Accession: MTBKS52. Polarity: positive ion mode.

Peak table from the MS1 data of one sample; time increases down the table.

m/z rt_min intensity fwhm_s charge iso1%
593.573 16.92 6.1e1 16 - -
602.551 16.92 5.4e1 7 - -
512.517 16.92 3.6e1 7 - -
546.493 16.92 3.4e1 4 - -
537.511 16.92 3.3e1 4 - -
639.564 16.92 3.0e1 3 - -
392.288 16.92 2.9e1 5 - -
544.486 16.92 2.7e1 2 - -
527.530 16.92 2.5e1 10 - -
500.522 16.92 2.4e1 4 - -
111.015 16.92 1.5e1 6 - -
551.530 16.93 4.6e1 8 - -
545.476 16.93 3.7e1 6 - -
655.592 16.93 3.5e1 5 - -
750.515 16.93 3.3e1 5 - -
504.452 16.93 2.2e1 4 - -
739.686 16.93 1.9e1 6 - -
638.631 16.94 5.9e1 3 - -
718.695 16.94 4.2e1 10 - -
570.593 16.94 4.0e1 9 - -
746.727 16.94 3.1e1 6 - -
669.608 16.94 2.9e1 4 - -
136.020 16.94 1.8e1 6 - -
623.614 16.95 5.3e1 16 - -
575.528 16.95 5.2e1 4 - -
540.546 16.95 4.8e1 2 - -
698.643 16.95 3.6e1 5 - -
727.628 16.95 2.1e1 3 - -
514.531 16.95 1.8e1 6 - -
265.965 16.95 1.3e1 4 - -
676.661 16.95 6.3e1 12 - -
644.602 16.95 6.2e1 5 - -
702.671 16.95 5.8e1 8 - -
581.567 16.95 5.2e1 3 - -
690.660 16.95 5.2e1 4 - -
589.541 16.95 4.0e1 10 - -
736.689 16.95 3.6e1 4 - -
508.483 16.95 2.7e1 5 - -
612.630 16.95 2.4e1 4 - -
495.455 16.95 2.0e1 7 - -
124.086 16.95 1.4e1 4 - -
666.663 16.96 6.3e1 4 - -
393.289 16.96 2.7e1 5 - -
583.496 16.96 2.7e1 4 - -
494.461 16.96 2.1e1 5 - -
621.424 16.96 1.6e1 4 - -
591.553 16.97 5.5e1 6 - -
639.665 16.97 2.5e1 4 - -
567.559 16.98 5.3e1 4 - -
498.504 16.98 3.3e1 10 - -
627.531 16.98 2.6e1 4 - -
542.558 16.98 2.3e1 3 - -
549.509 16.99 3.7e1 6 - -
146.983 17.00 3.5e1 5 - -
467.423 17.00 1.4e1 8 - -
686.657 17.01 4.3e1 5 - -
614.543 17.01 5.9e1 6 - -
615.538 17.02 5.3e1 6 - -
571.474 17.02 3.1e1 13 - -
217.108 17.02 3.0e1 6 - -
505.433 17.02 3.0e1 6 - -
597.497 17.03 2.5e1 6 - -
685.445 17.03 2.2e1 5 - -
721.749 17.03 2.1e1 5 - -
692.663 17.04 6.1e1 4 - -
647.617 17.04 6.0e1 5 - -
522.495 17.04 5.3e1 32 - -
642.582 17.04 5.3e1 13 - -
724.683 17.04 4.4e1 3 - -
445.313 17.04 3.9e1 17 - -
401.286 17.04 3.9e1 14 - -
758.728 17.04 2.9e1 6 - -
683.586 17.04 2.7e1 4 - -
480.453 17.04 2.1e1 7 - -
786.726 17.04 1.4e1 4 - -
817.668 17.04 1.3e1 5 - -
536.514 17.05 5.9e1 4 - -
565.539 17.05 5.8e1 8 - -
551.520 17.05 5.0e1 10 - -
732.717 17.05 3.9e1 5 - -
556.573 17.05 3.8e1 6 - -
541.550 17.05 2.3e1 6 - -
455.395 17.05 1.7e1 4 - -
708.678 17.06 6.2e1 3 - -
670.624 17.06 5.7e1 4 - -
570.590 17.06 3.6e1 3 - -
725.650 17.06 2.9e1 6 - -
513.401 17.06 1.9e1 6 - -
486.500 17.06 1.6e1 8 - -
927.232 17.06 1.5e1 5 - -
470.456 17.06 1.5e1 6 - -
577.532 17.06 5.7e1 4 - -
600.538 17.06 5.4e1 8 - -
510.494 17.06 5.3e1 11 - -
629.578 17.06 5.1e1 5 - -
657.596 17.06 4.8e1 9 - -
561.512 17.06 4.4e1 6 - -
517.448 17.06 2.9e1 5 - -
749.689 17.06 2.0e1 4 - -
765.709 17.06 1.9e1 4 - -
500.514 17.06 1.7e1 3 - -
124.084 17.06 1.4e1 4 - -
549.511 17.07 5.8e1 8 - -
563.518 17.07 5.0e1 5 - -
687.636 17.07 4.5e1 7 - -
313.232 17.07 2.7e1 7 - -
380.345 17.07 2.7e1 5 - -
102.093 17.07 1.9e1 4 - -
575.523 17.08 4.9e1 6 - -
685.616 17.08 4.8e1 5 - -
357.257 17.08 4.2e1 5 - -
533.482 17.08 4.0e1 8 - -
399.310 17.08 3.9e1 8 - -
542.564 17.08 3.5e1 4 - -
406.333 17.08 3.4e1 8 - -
408.362 17.08 3.0e1 11 - -
543.460 17.08 2.5e1 2 - -
657.607 17.09 5.8e1 8 - -
520.480 17.09 3.8e1 3 - -
385.296 17.09 3.1e1 5 - -
313.237 17.09 2.7e1 6 - -
518.467 17.09 2.6e1 8 - -
226.950 17.09 1.2e1 5 - -
655.595 17.10 5.4e1 7 - -
684.629 17.10 5.2e1 8 - -
728.672 17.10 5.0e1 6 - -
689.666 17.10 4.5e1 3 - -
713.645 17.10 2.8e1 8 - -
502.420 17.10 2.0e1 6 - -
709.741 17.10 2.0e1 4 - -
669.609 17.11 4.6e1 3 - -
557.460 17.11 3.9e1 10 - -
585.502 17.11 3.8e1 6 - -
112.086 17.11 1.8e1 7 - -
670.607 17.12 6.1e1 5 - -
441.296 17.12 3.9e1 3 - -
419.318 17.12 3.8e1 7 - -
556.584 17.12 3.4e1 4 - -
494.466 17.12 3.2e1 6 - -
759.685 17.12 2.3e1 5 - -
478.427 17.12 2.3e1 6 - -
588.548 17.12 6.3e1 7 - -
567.564 17.12 5.7e1 8 - -
539.524 17.12 5.1e1 8 - -
587.519 17.12 4.6e1 4 - -
506.462 17.12 3.2e1 11 - -
504.449 17.12 2.5e1 8 - -
665.661 17.13 6.1e1 9 - -
524.516 17.13 6.1e1 26 - -
643.587 17.13 5.7e1 9 - -
730.710 17.13 4.4e1 5 - -
570.580 17.13 4.1e1 5 - -
438.384 17.13 2.3e1 5 - -
146.981 17.14 4.5e1 26 - -
523.502 17.14 3.6e1 5 - -
699.630 17.15 4.7e1 5 - -
546.494 17.15 4.6e1 15 - -
102.089 17.15 3.1e1 9 - -
671.611 17.16 4.6e1 14 - -
744.694 17.16 4.2e1 6 - -
598.513 17.16 3.2e1 4 - -
217.105 17.16 3.1e1 10 - -
158.966 17.16 2.2e1 8 - -
355.279 17.16 2.0e1 4 - -
226.953 17.16 1.7e1 4 - -
700.653 17.17 6.3e1 14 - -
627.552 17.17 5.5e1 13 - -
599.518 17.17 4.5e1 4 - -
385.292 17.17 3.8e1 11 - -
749.533 17.17 3.8e1 6 - -
732.703 17.17 3.7e1 5 - -
710.701 17.17 3.4e1 6 - -
595.590 17.17 5.8e1 3 - -
357.261 17.17 4.7e1 12 - -
443.332 17.17 4.3e1 11 - -
639.585 17.17 3.0e1 5 - -
844.649 17.17 2.9e1 4 - -
543.464 17.17 2.8e1 5 - -
770.704 17.17 2.7e1 4 - -
470.464 17.17 1.3e1 4 - -
149.026 17.17 1.3e1 5 - -
589.544 17.18 5.2e1 4 - -
522.499 17.18 4.8e1 6 - -
707.502 17.18 4.2e1 4 - -
493.446 17.18 2.5e1 3 - -
553.541 17.19 6.1e1 15 - -
603.561 17.19 5.8e1 9 - -
508.486 17.19 3.6e1 8 - -
689.666 17.19 3.5e1 4 - -
706.500 17.19 3.2e1 7 - -
845.649 17.19 2.6e1 5 - -
380.335 17.19 2.2e1 10 - -
659.619 17.20 6.2e1 12 - -
702.668 17.20 6.0e1 7 - -
549.502 17.20 5.3e1 8 - -
716.684 17.20 5.2e1 4 - -
551.537 17.20 4.5e1 5 - -
767.542 17.20 3.3e1 4 - -
492.443 17.20 2.3e1 3 - -
645.604 17.21 6.2e1 9 - -
